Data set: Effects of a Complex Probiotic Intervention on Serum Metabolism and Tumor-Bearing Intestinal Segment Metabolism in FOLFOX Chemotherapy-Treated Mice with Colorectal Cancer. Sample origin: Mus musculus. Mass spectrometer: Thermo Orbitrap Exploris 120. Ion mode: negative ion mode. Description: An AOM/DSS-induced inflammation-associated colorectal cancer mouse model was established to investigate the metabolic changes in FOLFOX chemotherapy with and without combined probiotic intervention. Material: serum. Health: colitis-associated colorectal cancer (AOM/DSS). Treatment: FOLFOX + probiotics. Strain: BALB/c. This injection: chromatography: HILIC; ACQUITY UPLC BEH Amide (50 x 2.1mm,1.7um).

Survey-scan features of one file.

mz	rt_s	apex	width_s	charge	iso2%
462.256	122	4.3e5	3	-	-
1093.477	122	3.8e5	2	-	-
250.950	122	3.2e5	7	-	-
235.973	122	3.0e5	9	-	-
811.529	122	2.1e5	4	-	-
641.089	122	1.7e5	73	-	-
389.289	122	1.6e5	3	-	-
526.313	123	1.7e6	3	-	-
947.606	123	1.6e6	3	1	-
571.129	123	1.3e6	4	-	-
598.147	123	7.3e5	3	-	-
570.338	123	5.4e5	6	-	-
617.273	123	4.5e5	6	-	-
247.012	123	4.1e5	2	-	-
92.033	123	3.8e5	5	-	-
582.342	123	3.8e5	6	1	-
329.169	123	2.3e5	3	-	-
905.561	123	1.3e6	3	-	-
466.328	123	1.2e6	3	1	-
379.086	123	1.0e6	4	-	-
249.078	123	9.6e5	3	-	-
395.060	123	8.8e5	5	-	-
988.435	123	8.5e5	3	-	-
171.027	123	5.3e5	3	-	-
564.290	123	5.1e5	3	-	-
516.321	123	5.1e5	3	-	-
352.050	123	4.8e5	5	-	-
277.023	123	4.7e5	7	-	-
510.236	123	4.2e5	3	-	-
742.339	123	3.1e5	3	-	-
853.432	123	2.9e5	3	-	-
129.019	123	2.7e5	3	-	-
593.111	123	2.3e5	4	-	-
485.082	123	2.1e5	5	-	-
275.056	123	1.4e5	5	-	-
537.254	124	8.4e5	3	1	-
325.031	124	6.2e5	5	-	-
553.229	124	6.0e5	3	-	-
341.004	124	4.9e5	5	-	-
368.024	124	4.7e5	5	-	-
365.090	124	4.2e5	3	-	-
219.009	124	3.1e5	4	-	-
636.102	124	2.7e5	3	-	-
313.118	124	2.1e5	7	-	-
327.028	124	2.0e5	5	-	-
631.252	124	1.7e5	5	-	-
162.956	124	1.6e5	5	-	-
254.220	124	1.2e5	15	-	-
244.082	124	1.1e5	7	-	-
279.998	124	1.1e5	7	-	-
398.963	124	8.6e4	5	-	-
307.034	124	1.7e6	5	1	-
923.502	124	1.5e6	3	1	-
608.355	124	1.4e6	5	1	-
901.542	124	1.3e6	3	1	16
925.515	124	1.2e6	3	1	-
291.056	124	1.0e6	5	1	-
71.014	124	8.3e5	5	-	-
179.055	124	7.5e5	5	-	-
610.370	124	5.6e5	5	1	-
270.974	124	5.6e5	5	-	-
927.533	124	4.8e5	3	1	-
846.583	124	3.0e5	6	1	-
114.024	124	2.9e5	5	-	-
450.260	124	2.8e5	3	-	-
326.004	124	2.5e5	3	-	-
656.355	124	2.4e5	4	-	-
252.979	124	1.8e5	6	-	-
277.216	124	1.7e5	20	-	-
269.978	124	1.5e5	4	-	-
236.004	124	1.0e5	44	-	-
197.807	125	1.6e6	3	-	-
195.810	125	1.3e6	3	-	-
115.020	125	9.9e5	5	-	-
672.349	125	7.6e5	3	-	-
190.051	125	5.0e5	5	-	-
791.589	125	4.6e5	5	1	-
899.503	125	3.1e5	3	-	-
255.821	125	2.8e5	3	-	-
343.002	125	2.6e5	5	-	-
257.818	125	2.4e5	10	-	-
223.038	125	2.3e5	4	-	-
174.001	125	2.2e5	7	-	-
632.354	125	2.1e5	4	-	-
894.583	125	1.7e5	5	-	-
925.746	125	1.5e5	4	-	-
298.988	125	1.5e5	4	-	-
257.238	125	1.4e5	14	-	-
263.058	125	1.3e5	3	-	-
419.046	125	1.3e5	5	-	-
239.076	125	1.1e5	7	-	-
199.804	126	8.7e5	3	-	-
438.298	126	8.5e5	3	-	-
642.339	126	3.1e5	3	-	-
269.248	126	2.0e5	66	-	-
222.010	126	1.6e5	3	-	-
172.018	126	1.6e5	3	-	-
448.178	126	1.4e5	3	-	-
377.196	127	1.7e6	3	1	-
648.349	127	3.7e5	3	-	-
261.046	127	1.3e5	8	-	-
618.339	127	4.1e5	3	-	-
119.947	127	2.3e5	15	-	-
877.541	127	1.9e5	4	-	-
288.985	127	1.7e5	7	-	-
135.031	127	1.3e5	5	-	-
162.838	127	6.1e4	6	-	-
540.271	128	8.6e5	3	1	-
228.993	128	1.7e5	13	-	-
248.081	128	1.1e5	4	-	-
182.929	128	8.7e4	9	-	-
309.279	128	7.8e4	13	-	-
415.305	128	4.8e4	3	-	-
142.050	129	6.8e5	3	-	-
187.001	129	1.7e5	9	-	-
158.060	129	1.7e5	7	-	-
243.967	129	1.2e5	3	-	-
256.093	129	7.4e4	5	-	-
626.344	129	5.9e4	6	-	-
218.876	129	4.0e4	13	-	-
598.371	129	1.1e6	5	1	-
628.381	129	4.5e5	3	-	-
151.061	129	3.3e5	5	-	-
273.170	129	8.9e4	3	-	-
182.988	129	4.8e4	42	-	-
79.957	129	3.8e4	8	-	-
871.688	129	3.7e4	15	-	-
242.014	129	3.4e4	22	-	-
516.272	130	3.6e5	3	-	-
131.071	130	3.4e5	3	-	-
269.054	130	2.0e5	4	-	-
196.047	130	1.5e5	3	-	-
222.076	130	1.5e5	3	-	-
97.040	130	1.1e5	7	-	-
619.455	130	8.6e4	5	1	-
233.077	130	6.7e4	3	-	-
116.035	130	5.9e4	9	-	-
248.972	130	5.6e4	13	-	-
792.529	130	4.9e4	6	-	-
220.178	130	4.5e4	32	-	-
255.046	130	3.8e4	25	-	-
209.942	130	3.6e4	7	-	-
296.072	131	4.9e5	4	-	-
155.009	131	3.7e5	3	-	-
816.573	131	3.5e5	8	-	-
864.573	131	3.1e5	7	1	16
111.019	131	2.7e5	3	-	-
321.049	131	1.9e5	3	-	-
239.986	131	1.7e5	2	-	-
216.980	131	1.3e5	3	-	-
868.605	131	1.1e5	9	1	-
129.019	131	9.4e4	4	-	-
223.015	131	7.4e4	5	-	-
841.577	131	7.1e4	6	-	-
223.081	131	6.2e4	10	-	-
157.123	131	5.6e4	5	-	-
138.019	131	4.9e4	11	-	-
319.226	131	4.1e4	7	-	-
120.020	131	3.8e4	9	-	-
153.992	131	3.7e4	12	-	-
245.042	131	1.1e6	2	-	-
231.027	131	5.2e5	4	-	-
614.365	131	2.4e5	2	-	-
626.401	131	2.2e5	3	-	-
860.598	131	1.6e5	4	-	-
135.894	131	1.2e5	14	-	-
908.600	131	1.2e5	4	-	-
121.029	131	9.9e4	19	-	-
600.349	131	9.1e4	5	-	-
193.071	131	8.6e4	4	-	-
842.587	131	6.9e4	4	-	-
118.992	131	6.7e4	9	-	-
189.861	131	6.2e4	10	-	-
154.947	131	6.2e4	17	-	-
271.050	131	5.8e4	3	-	-
325.183	131	5.3e4	4	-	-
158.939	131	5.2e4	5	-	-
88.004	131	4.9e4	5	-	-
172.830	131	4.7e4	10	-	-
211.952	131	4.7e4	7	-	-
142.998	131	4.5e4	12	-	-
151.948	131	4.4e4	9	-	-
311.295	131	4.2e4	13	-	-
228.160	131	3.7e4	7	-	-
134.894	132	1.0e6	11	-	-
185.042	132	6.8e5	4	-	-
147.066	132	6.8e5	3	-	-
607.347	132	5.0e5	3	-	-
305.055	132	3.2e5	4	-	-
407.279	132	3.0e5	4	1	-
261.028	132	2.8e5	4	-	-
818.588	132	1.6e5	8	1	-
245.083	132	1.6e5	3	-	-
291.039	132	1.5e5	4	-	-
844.604	132	1.3e5	17	1	-
236.104	132	1.3e5	12	-	-
202.964	132	1.2e5	3	-	-
283.190	132	1.1e5	6	-	-
892.604	132	8.9e4	7	-	-
99.008	132	8.7e4	11	-	-
299.258	132	7.6e4	6	-	-
286.034	132	6.7e4	3	-	-
132.900	132	6.4e4	8	-	-
241.119	132	6.3e4	3	-	-
635.282	132	6.2e4	7	-	-
112.987	132	6.1e4	7	-	-
208.985	132	5.3e4	7	-	-
127.897	132	5.0e4	6	-	-
90.009	132	4.9e4	10	-	-
219.845	132	4.6e4	6	-	-
161.913	132	4.2e4	8	-	-
189.040	133	1.4e6	3	-	-
570.339	133	3.3e5	4	1	-
287.057	133	2.8e5	3	-	-
243.898	133	2.7e5	13	-	-
817.576	133	1.7e5	9	-	-
247.042	133	1.5e5	4	-	-
840.574	133	1.1e5	9	-	-
283.256	133	9.1e4	17	-	-
521.237	133	7.4e4	2	-	-
146.024	133	4.5e4	8	-	-
302.054	133	3.5e5	3	-	-
257.175	133	3.1e5	4	-	-
109.040	133	2.3e5	6	-	-
594.339	133	1.8e5	3	-	-
255.159	133	1.5e5	4	-	-
246.991	133	1.3e5	3	-	-
184.047	133	1.3e5	4	-	-
245.894	133	9.9e4	13	-	-
321.136	133	4.9e4	3	-	-
239.059	133	4.1e4	4	-	-
144.045	133	3.8e4	14	-	-
253.144	133	3.3e4	6	-	-
281.175	133	3.2e4	10	-	-
209.948	134	1.4e6	14	1	13
132.867	134	1.6e5	35	-	-
165.837	134	1.5e5	14	-	-
163.840	134	1.3e5	14	-	-
192.856	134	1.0e5	20	-	-
162.982	134	8.1e4	36	-	-
216.880	134	8.1e4	13	-	-
169.833	134	6.9e4	11	-	-
144.012	134	4.8e4	4	-	-
110.024	134	4.7e4	12	-	-
171.831	134	4.5e4	9	-	-
167.836	134	4.4e4	4	-	-
604.287	134	4.1e4	5	-	-
157.011	134	3.6e4	5	-	-
263.094	134	3.6e4	3	-	-
117.055	135	1.4e5	4	-	-
235.038	135	9.5e4	3	-	-
173.025	135	7.5e4	11	-	-
144.866	135	2.6e4	12	-	-
269.978	135	2.6e4	4	-	-
73.029	136	8.1e5	3	-	-
540.329	136	2.2e5	5	1	-
850.558	136	9.3e4	4	-	-
802.557	136	7.6e4	4	-	-
747.564	136	5.3e4	5	-	-
830.589	136	5.3e4	3	-	-
826.558	136	5.1e4	3	-	-
222.951	136	4.7e4	27	-	-
804.572	136	4.4e4	4	-	-
185.118	136	3.3e4	19	-	-
306.057	136	1.4e6	4	1	-
242.077	136	8.3e5	4	1	-
202.987	136	2.1e5	6	-	-
344.013	136	1.5e5	4	-	-
162.939	136	1.4e5	34	-	-
153.030	136	1.3e5	4	-	-
127.001	136	1.2e5	7	-	-
301.020	136	1.1e5	4	-	-
288.083	136	1.1e5	3	-	-
218.121	136	1.1e5	2	-	-
395.099	136	8.9e4	6	-	-
217.052	136	8.6e4	10	-	-
487.131	136	8.4e4	3	-	-
171.946	136	7.8e4	9	-	-
188.092	136	7.2e4	4	-	-
188.971	136	7.1e4	4	-	-
278.054	136	5.1e4	4	-	-
523.253	136	4.9e4	3	-	-
158.118	136	4.6e4	4	-	-
302.098	136	4.4e4	4	-	-
189.113	136	4.4e4	4	-	-
132.012	136	4.1e4	5	-	-
350.064	136	4.0e4	3	-	-
137.010	136	3.6e4	19	-	-
355.075	136	3.3e4	3	-	-
332.109	136	3.3e4	3	-	-
331.032	136	3.2e4	7	-	-
100.933	136	3.1e4	3	-	-
195.932	136	3.1e4	13	-	-
207.050	136	3.0e4	6	-	-
327.253	136	2.9e4	8	-	-
410.030	136	2.5e4	3	-	-
199.133	136	2.5e4	11	-	-
328.039	137	5.6e5	4	1	-
225.926	137	1.4e5	14	-	-
183.040	137	8.6e4	3	-	-
187.009	137	6.0e4	6	-	-
142.975	137	5.6e4	6	-	-
316.994	137	4.9e4	3	-	-
135.921	137	4.6e4	9	-	-
244.058	137	4.3e4	3	-	-
254.062	137	3.1e4	11	-	-
265.043	137	3.0e4	4	-	-
116.972	137	2.3e4	16	-	-
190.858	138	1.6e5	11	-	-
570.376	138	7.2e4	3	-	-
198.907	138	4.1e4	7	-	-
186.863	138	4.0e4	12	-	-
599.318	138	4.0e4	5	-	-
249.185	138	3.7e4	4	-	-
141.016	139	1.1e6	4	-	-
213.883	139	3.4e4	22	-	-
219.875	139	3.2e4	19	-	-
357.213	139	3.1e5	4	1	-
556.360	139	1.3e5	3	-	-
872.693	139	2.2e4	6	-	-
307.154	140	2.9e4	4	-	-
263.165	140	2.4e4	6	-	-
211.108	141	1.5e5	23	-	-
843.657	141	1.3e5	3	1	-
841.642	141	9.2e4	3	-	-
99.008	141	3.9e4	4	-	-
274.104	141	3.5e4	12	-	-
216.981	141	3.2e4	4	-	-
194.045	141	2.8e4	4	-	-
109.040	142	3.2e5	8	-	-
277.073	142	2.1e5	10	1	-
410.200	142	1.1e5	4	1	-
268.952	142	1.0e5	4	-	-
252.978	142	9.2e4	5	-	-
315.974	142	6.3e4	4	-	-
276.077	142	6.1e4	6	-	-
326.910	142	3.8e4	3	-	-
337.956	142	3.5e4	3	-	-
331.948	142	3.2e4	3	-	-
267.159	142	2.9e4	6	-	-
369.903	142	2.8e4	4	-	-
438.907	142	2.8e4	3	-	-
175.036	142	2.4e4	5	-	-
253.049	142	2.4e4	3	-	-
815.626	142	9.8e4	2	-	-
353.929	142	9.5e4	4	-	-
269.175	142	4.8e4	6	-	-
617.271	142	4.4e4	6	-	-
267.089	142	2.2e4	20	-	-
536.111	142	2.1e4	9	-	-
412.215	143	8.6e4	4	-	-
227.103	143	6.1e4	4	-	-
686.330	143	4.6e4	4	-	-
367.104	143	3.0e4	7	-	-
223.169	143	2.3e4	6	-	-
308.000	143	2.1e4	18	-	-
141.016	144	1.1e6	6	-	-
220.082	144	2.9e4	10	-	-
642.361	144	2.6e4	6	-	-
192.958	145	2.9e4	23	-	-
240.046	145	2.2e4	18	-	-
283.077	146	1.1e6	5	1	3
242.051	146	4.6e5	9	1	-
256.059	146	2.6e5	8	-	-
188.082	146	1.6e5	5	-	-
258.055	146	8.8e4	9	-	-
244.896	146	6.5e4	12	-	-
186.077	146	2.2e4	3	-	-
386.200	146	3.5e5	3	1	-
285.093	146	1.8e5	4	-	-
982.526	146	1.8e5	3	1	-
222.098	146	4.3e4	4	-	-
197.852	146	2.4e4	17	-	-
690.289	147	9.7e4	2	-	-
258.074	147	7.2e4	4	-	-
666.289	147	6.4e4	5	-	-
236.078	147	5.6e4	4	-	-
183.066	147	2.3e4	5	-	-
192.052	147	2.1e4	5	-	-
384.184	148	9.3e5	3	1	-
215.032	148	6.5e5	9	1	33
130.051	148	4.1e5	4	1	-
643.287	148	3.5e5	3	-	-
314.064	148	1.8e5	11	-	-
163.840	148	1.8e5	3	-	-
165.837	148	1.6e5	3	-	-
253.092	148	1.2e5	4	-	-
221.012	148	1.0e5	3	-	-
193.071	148	5.9e4	4	-	-
99.008	148	4.6e4	6	-	-
255.821	148	4.1e4	6	-	-
167.834	148	3.7e4	5	-	-
299.073	148	3.6e4	4	-	-
147.066	148	2.9e4	8	-	-
327.071	148	2.5e4	3	-	-
182.929	148	2.2e4	7	-	-
599.319	149	4.0e5	2	-	-
537.233	149	1.5e5	3	-	-
316.061	149	5.2e4	14	-	-
166.036	149	1.4e5	4	-	-
